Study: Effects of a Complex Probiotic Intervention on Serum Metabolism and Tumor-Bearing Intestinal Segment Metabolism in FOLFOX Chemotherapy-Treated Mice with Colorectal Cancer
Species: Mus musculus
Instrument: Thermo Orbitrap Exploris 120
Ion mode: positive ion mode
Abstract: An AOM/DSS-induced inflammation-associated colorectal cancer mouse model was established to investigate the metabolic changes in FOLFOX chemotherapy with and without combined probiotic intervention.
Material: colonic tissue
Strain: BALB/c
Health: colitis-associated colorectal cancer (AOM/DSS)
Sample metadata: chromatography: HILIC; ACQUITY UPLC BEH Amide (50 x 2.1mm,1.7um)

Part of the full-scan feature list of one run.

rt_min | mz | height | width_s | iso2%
1.24 | 1190.095 | 4.7e5 | 11 | -
1.24 | 804.551 | 4.7e5 | 9 | -
1.24 | 75.026 | 4.5e5 | 4 | -
1.24 | 228.091 | 3.9e5 | 3 | -
1.24 | 532.436 | 3.8e5 | 9 | -
1.24 | 819.072 | 2.9e5 | 17 | -
1.24 | 572.335 | 2.8e5 | 6 | -
1.24 | 1188.096 | 2.6e5 | 11 | -
1.24 | 509.439 | 2.6e5 | 5 | -
1.25 | 404.142 | 3.5e6 | 6 | 2
1.25 | 137.033 | 1.3e6 | 9 | -
1.25 | 510.451 | 4.7e5 | 10 | -
1.25 | 196.984 | 3.0e5 | 6 | -
1.26 | 248.124 | 1.3e6 | 5 | -
1.26 | 154.073 | 5.6e5 | 9 | -
1.27 | 1194.089 | 8.7e5 | 13 | -
1.27 | 1196.086 | 7.7e5 | 12 | -
1.28 | 137.056 | 2.2e6 | 7 | -
1.28 | 258.108 | 9.1e5 | 5 | -
1.28 | 137.088 | 8.1e5 | 3 | -
1.28 | 137.004 | 6.2e5 | 9 | -
1.28 | 137.068 | 5.0e5 | 5 | -
1.28 | 394.147 | 4.6e5 | 5 | -
1.28 | 137.001 | 3.2e5 | 9 | -
1.29 | 137.060 | 5.9e5 | 3 | -
1.29 | 137.065 | 5.6e5 | 9 | -
1.29 | 112.050 | 4.7e5 | 15 | -
1.29 | 508.436 | 4.4e5 | 15 | -
1.29 | 227.970 | 2.6e5 | 11 | -
1.35 | 180.032 | 1.8e6 | 3 | -
1.36 | 257.062 | 1.2e6 | 2 | -
1.36 | 335.221 | 5.3e5 | 12 | -
1.36 | 128.143 | 5.2e5 | 6 | -
1.36 | 337.237 | 4.2e5 | 5 | -
1.36 | 319.227 | 3.1e5 | 7 | -
1.37 | 331.205 | 3.7e6 | 3 | -
1.37 | 279.170 | 3.7e6 | 3 | -
1.37 | 139.050 | 3.3e6 | 4 | -
1.37 | 121.040 | 7.6e5 | 4 | -
1.37 | 210.135 | 5.4e5 | 7 | -
